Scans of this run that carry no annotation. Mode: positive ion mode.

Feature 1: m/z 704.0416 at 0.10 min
m/z: 602.0143,644.0092,645.0198,685.9702
rel. int.: 51,1000,243,51

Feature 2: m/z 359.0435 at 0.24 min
m/z: 126.9746,132.0032,138.0511,146.0186,160.0333,175.0441,189.0609,199.9904,204.0242,226.0064,243.0334,255.0325,257.0478,269.0482,270.0526,287.0600,301.0389,302.0412,315.0531,359.0432
rel. int.: 47,230,51,91,60,42,41,377,267,78,55,211,161,1000,78,41,407,42,83,604

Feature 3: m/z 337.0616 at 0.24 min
m/z: 132.0032,134.0179,138.0520,146.0186,160.0345,164.0295,174.0141,175.0452,177.0607,178.0082,182.0421,189.0606,203.0435,203.0766,204.0246,205.0286,217.0567,221.0517,221.0871,233.0511,235.0669,247.0675,261.0453,279.0561,280.0595,293.0737,337.0612
rel. int.: 509,37,125,323,79,39,29,205,28,215,69,68,28,286,699,44,65,112,62,182,63,86,135,651,62,37,1000

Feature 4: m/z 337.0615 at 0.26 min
m/z: 103.9842,132.0028,138.0526,146.0185,147.0226,160.0335,164.0284,174.0154,175.0449,178.0087,182.0406,189.0623,191.0780,203.0410,203.0767,204.0235,205.0280,217.0572,221.0506,221.0863,233.0508,235.0682,247.0656,261.0454,279.0560,280.0587,337.0611
rel. int.: 49,577,175,373,43,123,46,33,205,252,48,71,39,47,377,751,49,82,111,69,153,77,72,140,801,82,1000

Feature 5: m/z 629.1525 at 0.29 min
m/z: 160.0605,315.0795,337.0617,338.0651
rel. int.: 42,104,1000,123

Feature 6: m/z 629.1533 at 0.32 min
m/z: 160.0591,169.0367,258.9771,293.0970,305.0662,315.0788,331.0454,337.0614,338.0672,375.0087,393.0213
rel. int.: 192,72,57,51,101,113,171,1000,145,45,107

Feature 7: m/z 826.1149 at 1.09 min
m/z: 188.0701,205.0971,249.0601,622.0294,623.0361
rel. int.: 323,172,78,1000,141

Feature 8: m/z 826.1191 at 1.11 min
m/z: 188.0715,205.0955,249.0588,622.0290,623.0317
rel. int.: 275,121,57,1000,115

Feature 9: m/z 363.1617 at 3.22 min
m/z: 90.9799,305.1572,363.1624
rel. int.: 52,347,1000

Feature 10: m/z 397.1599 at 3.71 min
m/z: 120.0824,175.1173,264.0773,361.1819,395.2159,397.1602
rel. int.: 17,16,17,69,17,1000

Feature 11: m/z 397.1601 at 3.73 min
m/z: 214.9178,361.1843,362.1844,397.1604
rel. int.: 7,78,13,1000

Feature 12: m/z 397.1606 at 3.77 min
m/z: 188.9214,361.1826,362.1895,397.1593
rel. int.: 19,98,20,1000

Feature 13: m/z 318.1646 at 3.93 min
m/z: 97.1016,228.9465,229.1434
rel. int.: 1000,439,578

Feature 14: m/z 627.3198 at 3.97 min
m/z: 542.0131,569.3122,624.0369,625.0343,625.3306,627.3218
rel. int.: 21,68,231,49,23,1000

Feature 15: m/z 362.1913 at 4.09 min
m/z: 216.9674,227.0597,362.1889
rel. int.: 389,350,1000

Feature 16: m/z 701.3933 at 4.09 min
m/z: 644.0086,699.3054,701.3915
rel. int.: 102,24,1000

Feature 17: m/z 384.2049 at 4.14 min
m/z: 140.0664,381.7011,384.2046
rel. int.: 63,83,1000

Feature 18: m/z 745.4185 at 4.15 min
m/z: 90.9773,743.3441,745.4186
rel. int.: 19,22,1000

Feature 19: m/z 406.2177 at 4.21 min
m/z: 218.1900,246.1828,251.0813,406.2162
rel. int.: 54,171,55,1000

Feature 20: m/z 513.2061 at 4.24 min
m/z: 477.2336,510.3016,513.2084
rel. int.: 128,79,1000

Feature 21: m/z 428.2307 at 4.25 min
m/z: 89.0603,133.0857,139.0499,140.0677,144.0761,218.0987,233.0737,277.0903,425.2241,425.7236,426.2215,428.2290
rel. int.: 16,24,22,16,23,17,28,17,51,25,45,1000

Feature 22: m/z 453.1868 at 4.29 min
m/z: 304.1874,417.2070,436.2705,450.2419,450.7452,451.2485,453.1876
rel. int.: 59,61,111,1000,524,151,667

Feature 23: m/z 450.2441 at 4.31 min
m/z: 89.0595,177.1124,304.1906,425.2156,436.2711,447.2415,447.7439,450.2434
rel. int.: 22,14,14,15,15,56,20,1000

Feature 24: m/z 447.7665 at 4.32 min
m/z: 174.0738
rel. int.: 1000

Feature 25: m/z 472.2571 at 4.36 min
m/z: 414.2468,469.2469,469.7470,470.2536,472.2556
rel. int.: 16,28,25,31,1000

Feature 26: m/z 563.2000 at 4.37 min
m/z: 315.1411,389.2291,527.2228,528.2251,529.2175,563.2002
rel. int.: 14,23,105,28,41,1000

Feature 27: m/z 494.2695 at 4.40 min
m/z: 89.0600,133.0840,178.1176,205.0901,220.9398,315.1571,332.2274,455.1800,469.2399,491.1583,491.2552,491.7636,492.1662,492.2301,492.2947,494.2692
rel. int.: 19,20,10,11,10,10,12,10,11,112,35,34,35,11,37,1000

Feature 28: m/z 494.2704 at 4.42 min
m/z: 332.2238,453.1856,455.1837,491.1610,492.1626,492.2936,494.2698
rel. int.: 44,61,86,1000,351,47,335

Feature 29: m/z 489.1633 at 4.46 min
m/z: 73.0293,259.1142,333.0556,345.1905,385.0472,417.2018,453.1852,454.1901,455.1867,456.1792,489.1614
rel. int.: 20,21,24,20,20,28,148,26,52,22,1000

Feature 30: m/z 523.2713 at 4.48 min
m/z: 133.0855,523.2731
rel. int.: 87,1000

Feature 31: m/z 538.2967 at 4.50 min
m/z: 89.0591,135.0807,301.1568,535.2881,538.2972
rel. int.: 32,26,24,19,1000

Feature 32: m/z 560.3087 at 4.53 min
m/z: 199.0188,387.2130,405.2240,557.2971,560.3096
rel. int.: 12,40,8,30,1000

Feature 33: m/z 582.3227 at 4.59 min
m/z: 89.0606,135.0015,579.3223,582.3199
rel. int.: 66,55,84,1000

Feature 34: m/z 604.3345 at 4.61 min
m/z: 133.0847,135.0065,188.9212,356.9816,601.3347,604.3353
rel. int.: 38,30,32,16,16,1000

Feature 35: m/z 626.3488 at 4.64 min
m/z: 541.0071,559.0190,622.0244,623.0308,624.0342,626.3468
rel. int.: 105,42,73,1000,326,604

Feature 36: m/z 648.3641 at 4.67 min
m/z: 133.0841,177.1112,645.8514,646.3631,648.3598
rel. int.: 24,22,25,28,1000

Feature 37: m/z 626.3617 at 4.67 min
m/z: 478.9871,541.0083,622.0259,623.0305,624.0336
rel. int.: 57,101,43,1000,249

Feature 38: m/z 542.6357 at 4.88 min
m/z: 133.0827,285.1814,509.2069
rel. int.: 845,836,1000

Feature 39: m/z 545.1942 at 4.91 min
m/z: 102.0690,133.0870,323.1582,369.1664,370.1711,387.1778,473.2356,509.2112,510.2124,511.2043,545.1912
rel. int.: 27,32,43,143,51,44,23,126,32,48,1000

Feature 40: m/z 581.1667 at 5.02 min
m/z: 228.9708,545.1867,547.1911,548.1866,579.3381,581.1667
rel. int.: 28,130,59,29,42,1000

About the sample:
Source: Homo sapiens
Acquired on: maXis
Preparation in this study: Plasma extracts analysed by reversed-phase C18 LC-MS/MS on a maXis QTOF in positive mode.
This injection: method: C18 reversed phase, positive mode, maXis QTOF; material: blood plasma
Project: ONR - Human-Plasma - QTOF
Repository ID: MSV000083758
